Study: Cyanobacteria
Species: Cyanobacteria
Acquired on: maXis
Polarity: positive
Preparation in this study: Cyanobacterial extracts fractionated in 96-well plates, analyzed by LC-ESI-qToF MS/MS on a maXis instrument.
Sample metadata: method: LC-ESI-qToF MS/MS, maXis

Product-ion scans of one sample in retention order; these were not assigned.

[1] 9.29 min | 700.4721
226.953/1%
234.182/2%
289.105/2%
291.120/11%
292.124/2%
430.907/1%
487.266/5%
488.269/1%
489.283/20%
490.285/5%
500.301/1%
502.312/5%
698.461/12%
700.477/100%

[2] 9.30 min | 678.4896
128.107/8%
142.123/7%
156.139/21%
181.160/11%
205.122/15%
212.201/100%
213.206/17%
233.117/8%
251.129/13%
269.140/23%
480.333/16%
481.327/9%
676.468/7%
678.491/14%

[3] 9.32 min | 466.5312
140.073/6%
160.007/5%
249.140/4%
263.927/4%
271.312/5%
282.286/5%
335.241/4%
365.269/6%
392.359/5%
393.846/4%
405.361/4%
458.299/7%
464.756/6%
466.533/100%

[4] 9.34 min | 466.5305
192.901/5%
231.196/4%
239.156/5%
242.289/10%
257.231/6%
262.918/6%
264.933/6%
270.315/4%
327.219/4%
335.119/6%
383.817/5%
430.908/5%
441.249/5%
466.531/100%

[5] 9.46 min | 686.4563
140.108/7%
228.196/7%
277.105/22%
362.917/7%
414.871/7%
467.835/6%
475.269/45%
476.270/10%
484.911/7%
488.288/9%
611.353/10%
645.650/7%
657.407/6%
686.460/100%

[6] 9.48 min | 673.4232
205.123/8%
212.200/13%
233.119/5%
251.132/9%
269.133/5%
277.104/24%
278.119/6%
346.223/4%
475.265/55%
476.271/10%
477.263/5%
478.322/7%
534.350/4%
673.429/100%

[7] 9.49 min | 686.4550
226.950/9%
234.109/7%
234.184/9%
277.103/16%
279.122/9%
309.131/8%
349.207/8%
384.143/7%
439.293/10%
475.267/61%
476.265/15%
492.293/8%
647.431/8%
686.458/100%

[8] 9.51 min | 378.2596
97.031/3%
158.973/4%
187.239/3%
226.956/4%
234.182/12%
258.767/3%
309.165/3%
319.224/4%
319.264/6%
359.823/3%
375.248/4%
376.250/9%
376.314/3%
378.261/100%

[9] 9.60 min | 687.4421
226.948/15%
263.131/10%
277.100/8%
291.120/19%
325.325/7%
353.273/8%
393.155/7%
475.259/18%
476.258/8%
489.282/26%
490.275/18%
491.285/12%
684.406/7%
687.446/100%

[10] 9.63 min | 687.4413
158.961/6%
168.067/6%
226.955/6%
264.166/6%
277.100/13%
291.126/18%
475.265/11%
489.280/31%
490.288/20%
491.282/9%
598.836/6%
620.915/7%
685.428/13%
687.444/100%

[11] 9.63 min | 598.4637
114.088/4%
128.106/12%
139.106/5%
142.124/14%
143.123/8%
156.140/11%
194.198/5%
212.200/100%
213.206/10%
214.207/8%
389.283/5%
459.219/4%
461.393/5%
598.470/12%

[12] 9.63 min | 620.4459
159.122/11%
181.046/13%
199.056/11%
212.201/11%
226.952/15%
234.182/44%
269.721/12%
288.922/11%
352.176/11%
355.280/10%
391.251/23%
409.247/14%
411.259/11%
620.446/100%

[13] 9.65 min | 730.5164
234.181/5%
243.937/5%
252.874/5%
293.133/20%
360.250/5%
504.327/26%
505.329/9%
519.338/6%
595.793/5%
644.684/5%
662.806/5%
687.453/5%
727.392/6%
730.524/100%

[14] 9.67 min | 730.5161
210.063/7%
226.955/18%
282.954/8%
293.139/41%
294.141/12%
313.282/7%
357.281/9%
487.731/7%
504.330/10%
505.333/9%
505.383/7%
519.333/26%
524.825/15%
730.524/100%

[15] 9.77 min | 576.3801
195.207/6%
226.950/10%
306.892/8%
348.794/6%
353.696/6%
405.214/6%
442.869/7%
528.880/6%
570.251/6%
573.474/6%
573.918/5%
574.391/15%
574.450/10%
576.383/100%

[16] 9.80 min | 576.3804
107.963/9%
226.950/17%
235.139/9%
346.790/10%
379.116/11%
391.221/9%
441.389/9%
442.875/9%
512.191/9%
573.438/14%
573.899/10%
574.450/24%
574.746/8%
576.386/100%

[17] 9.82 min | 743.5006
226.954/6%
234.184/4%
263.133/4%
307.180/4%
314.943/5%
320.229/6%
349.257/7%
376.246/5%
505.302/6%
546.405/4%
638.810/4%
676.932/4%
741.623/4%
743.504/100%

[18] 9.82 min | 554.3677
188.101/6%
226.953/7%
256.967/7%
267.149/8%
392.096/6%
417.237/6%
430.919/6%
447.196/6%
486.855/6%
487.065/7%
543.884/6%
552.404/6%
552.604/6%
554.372/100%

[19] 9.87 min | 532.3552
113.133/12%
177.117/9%
185.055/9%
227.967/10%
242.927/11%
243.958/9%
264.192/11%
363.244/10%
402.293/10%
453.217/10%
485.300/12%
529.387/12%
530.374/11%
532.357/100%

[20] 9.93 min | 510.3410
178.989/4%
226.951/11%
336.257/5%
371.163/4%
371.285/4%
374.214/4%
397.230/7%
417.229/4%
499.353/8%
507.341/5%
507.867/8%
508.336/5%
508.579/65%
510.345/100%

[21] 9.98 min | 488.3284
221.140/7%
225.877/10%
252.874/9%
279.141/9%
320.191/8%
333.185/9%
347.238/8%
365.128/8%
384.084/9%
391.264/9%
402.337/12%
477.344/10%
486.375/8%
488.331/100%

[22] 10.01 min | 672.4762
158.963/7%
159.119/7%
226.947/9%
241.094/7%
329.250/7%
392.248/7%
430.919/10%
461.276/16%
462.284/8%
465.216/11%
474.313/18%
475.323/10%
567.775/8%
672.474/100%

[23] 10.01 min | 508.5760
159.122/7%
184.878/8%
226.950/9%
238.904/9%
257.289/7%
300.001/9%
336.813/9%
369.832/7%
383.292/8%
441.291/7%
465.330/8%
492.547/7%
501.306/8%
508.578/100%

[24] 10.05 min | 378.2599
104.920/5%
149.024/5%
167.066/7%
234.195/4%
235.191/8%
239.907/4%
244.921/4%
303.706/4%
332.228/4%
350.823/6%
369.696/4%
375.231/4%
376.240/8%
378.262/100%

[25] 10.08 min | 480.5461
153.063/10%
171.072/7%
184.923/7%
203.037/9%
227.133/7%
244.292/8%
257.303/8%
379.279/7%
417.327/7%
441.294/10%
462.178/7%
477.320/17%
478.324/19%
480.550/100%

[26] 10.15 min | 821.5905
226.951/33%
380.249/13%
421.409/11%
430.907/9%
494.576/9%
510.783/9%
534.443/9%
625.196/13%
634.870/12%
751.467/11%
785.560/14%
818.555/10%
819.607/10%
821.602/100%

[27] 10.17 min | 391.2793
149.017/6%
158.975/6%
172.789/7%
198.766/7%
207.064/6%
223.119/7%
223.837/7%
242.894/7%
252.878/11%
320.866/7%
343.182/8%
358.892/7%
389.235/12%
391.280/100%

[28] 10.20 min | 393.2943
149.024/23%
150.031/6%
167.035/7%
226.950/3%
279.169/3%
280.157/3%
280.887/3%
283.180/3%
286.233/3%
287.197/3%
346.834/3%
391.281/34%
391.739/3%
393.299/100%

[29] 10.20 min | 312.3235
122.057/6%
127.073/8%
158.963/7%
197.161/7%
220.907/7%
235.133/5%
266.846/6%
274.872/6%
310.136/6%
312.327/100%

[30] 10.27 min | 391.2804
109.101/7%
133.088/6%
149.023/14%
159.148/6%
181.115/7%
184.893/7%
185.128/6%
209.877/7%
252.873/7%
279.158/8%
312.344/7%
332.256/7%
362.035/5%
391.281/100%

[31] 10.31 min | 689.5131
163.157/11%
226.952/13%
270.798/8%
273.302/9%
287.196/8%
336.866/10%
360.336/9%
408.159/10%
420.885/11%
581.416/10%
686.406/11%
686.450/11%
687.422/13%
689.517/100%

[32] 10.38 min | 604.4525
142.121/10%
226.956/14%
228.960/9%
234.187/45%
264.130/11%
329.173/7%
334.820/8%
375.244/7%
393.256/14%
545.646/8%
590.937/7%
595.333/8%
601.346/8%
604.454/100%

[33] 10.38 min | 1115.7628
158.963/11%
227.956/8%
294.943/8%
302.234/8%
442.885/8%
457.263/10%
530.819/8%
565.225/9%
566.893/18%
569.384/100%
570.388/38%
573.094/8%
627.389/9%
790.752/8%

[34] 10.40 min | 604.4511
158.965/9%
188.117/9%
200.867/12%
234.181/29%
264.135/9%
332.866/9%
392.960/9%
393.257/14%
394.279/10%
430.915/13%
522.587/9%
601.459/16%
602.471/22%
604.455/100%

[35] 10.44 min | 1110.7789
158.969/10%
225.042/9%
226.951/48%
294.931/13%
309.986/9%
362.928/11%
469.254/9%
566.890/9%
569.385/100%
570.386/24%
705.547/10%
873.539/9%
1076.842/10%
1084.708/9%

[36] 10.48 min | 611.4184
210.962/8%
212.199/14%
215.143/10%
246.852/8%
282.319/9%
320.868/13%
345.135/8%
407.343/10%
457.252/15%
469.216/12%
569.380/100%
570.383/24%
571.379/15%
611.420/22%

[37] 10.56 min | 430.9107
88.877/6%
99.996/6%
135.114/7%
158.964/15%
226.950/100%
227.949/8%
243.999/7%
294.944/13%
311.296/10%
312.298/7%
320.870/6%
346.815/6%
428.228/13%
429.364/10%

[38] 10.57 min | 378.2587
158.965/6%
175.953/5%
226.956/5%
234.181/11%
243.937/5%
264.924/6%
276.060/6%
310.097/8%
320.851/5%
350.871/6%
370.725/7%
375.431/5%
376.242/12%
378.259/100%

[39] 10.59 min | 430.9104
147.935/6%
158.964/13%
161.102/7%
226.896/7%
226.951/100%
228.960/6%
311.276/6%
362.927/10%
415.288/7%
427.307/7%
428.231/6%
428.283/8%
429.292/9%
429.373/14%

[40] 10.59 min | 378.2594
158.962/10%
167.068/8%
226.944/6%
234.183/15%
254.259/8%
264.908/9%
267.725/7%
296.743/6%
309.151/9%
330.846/7%
376.247/17%
376.276/7%
376.373/9%
378.261/100%

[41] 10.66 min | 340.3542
109.099/8%
113.129/5%
135.957/5%
140.103/5%
142.126/5%
163.142/5%
232.185/6%
263.136/6%
273.948/5%
303.311/5%
304.316/5%
321.310/19%
338.341/70%
340.357/100%

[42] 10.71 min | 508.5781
182.022/6%
215.792/7%
226.948/10%
256.259/12%
256.295/8%
330.181/6%
441.295/8%
451.796/6%
453.797/6%
505.363/9%
506.342/6%
506.428/8%
506.520/9%
508.580/100%

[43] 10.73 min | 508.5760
226.954/12%
256.294/4%
270.320/7%
306.897/7%
351.721/4%
402.365/5%
412.699/5%
441.293/11%
465.323/4%
471.804/4%
505.350/8%
505.417/4%
506.350/4%
508.578/100%

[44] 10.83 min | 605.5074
200.954/4%
212.201/6%
218.046/4%
284.981/4%
362.941/3%
439.301/4%
472.884/4%
479.277/4%
564.859/4%
575.485/4%
575.681/4%
602.475/5%
603.420/9%
605.510/100%

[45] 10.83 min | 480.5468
128.883/6%
171.009/7%
307.757/8%
312.098/7%
342.186/10%
353.164/6%
361.282/7%
386.421/7%
436.377/6%
441.298/63%
442.300/36%
465.864/6%
473.698/7%
480.548/100%

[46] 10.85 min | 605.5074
157.150/6%
200.951/10%
211.174/7%
212.202/7%
214.143/6%
226.948/10%
323.301/6%
336.921/8%
421.797/6%
478.006/6%
540.842/8%
553.445/6%
603.397/19%
605.509/100%

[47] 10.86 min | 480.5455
231.982/9%
240.270/7%
277.909/8%
292.915/9%
419.207/10%
437.400/8%
441.297/100%
442.296/29%
442.372/8%
443.283/7%
464.516/7%
469.532/7%
476.049/8%
480.547/96%

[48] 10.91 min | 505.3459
184.889/63%
226.948/48%
256.260/37%
256.304/44%
284.297/35%
315.076/36%
346.793/35%
388.860/100%
441.299/98%
502.343/44%
502.500/35%
503.410/57%
503.495/60%
505.345/68%

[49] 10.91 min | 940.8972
217.239/10%
219.179/10%
226.951/32%
338.390/11%
362.927/10%
441.281/12%
494.560/11%
498.900/13%
522.595/100%
523.598/61%
524.605/10%
537.229/10%
539.245/13%
702.866/17%

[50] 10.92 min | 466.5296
158.966/3%
226.953/5%
227.982/3%
242.264/4%
242.285/3%
269.260/4%
279.936/3%
306.845/4%
350.859/3%
352.799/5%
421.826/4%
431.781/4%
464.504/4%
466.532/100%

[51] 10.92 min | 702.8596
158.962/36%
224.169/10%
226.950/59%
289.138/10%
290.107/11%
294.943/10%
362.927/22%
430.912/100%
431.907/14%
498.896/28%
566.888/20%
569.385/10%
663.444/10%
686.715/11%

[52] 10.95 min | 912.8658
158.966/10%
226.951/41%
277.170/7%
430.910/10%
494.564/100%
495.565/56%
495.939/8%
523.683/8%
591.258/10%
636.285/9%
637.323/18%
665.478/7%
833.290/8%
909.633/9%

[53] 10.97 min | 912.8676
212.220/12%
226.955/35%
228.955/17%
297.997/13%
320.852/16%
362.926/12%
494.568/100%
495.566/78%
496.567/14%
497.574/22%
577.282/16%
592.268/14%
637.303/14%
777.121/12%

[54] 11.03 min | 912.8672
79.947/8%
226.950/21%
228.958/8%
325.834/7%
362.933/8%
385.182/8%
441.296/10%
494.564/100%
495.572/33%
496.567/7%
638.311/12%
733.364/8%
773.368/8%
910.664/10%

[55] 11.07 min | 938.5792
182.132/12%
200.950/10%
226.954/63%
362.943/14%
430.915/12%
441.296/11%
522.597/100%
523.598/39%
524.604/11%
634.882/12%
659.279/28%
660.291/17%
770.849/10%
938.581/16%

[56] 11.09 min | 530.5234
158.963/19%
158.989/11%
226.952/51%
227.950/12%
228.962/22%
259.172/12%
362.919/10%
391.873/10%
412.063/12%
469.801/9%
495.564/9%
498.897/10%
528.545/16%
530.524/100%

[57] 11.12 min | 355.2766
103.914/10%
218.925/13%
307.267/9%
338.338/8%
353.313/8%
355.277/100%

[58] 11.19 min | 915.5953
226.953/24%
306.316/13%
362.947/16%
411.338/12%
430.918/15%
494.564/100%
495.567/42%
549.241/14%
577.287/18%
591.257/24%
637.307/17%
638.295/15%
911.758/13%
915.599/24%

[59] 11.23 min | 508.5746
226.952/6%
262.916/3%
297.227/3%
326.344/3%
440.158/3%
441.298/16%
442.308/6%
443.301/6%
462.217/4%
505.337/5%
505.423/6%
506.430/8%
506.566/5%
508.580/100%

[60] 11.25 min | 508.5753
184.889/6%
226.955/7%
256.266/7%
284.299/4%
326.343/6%
347.323/4%
441.295/41%
443.303/4%
456.835/4%
474.826/4%
505.414/5%
505.513/4%
506.319/5%
508.577/100%
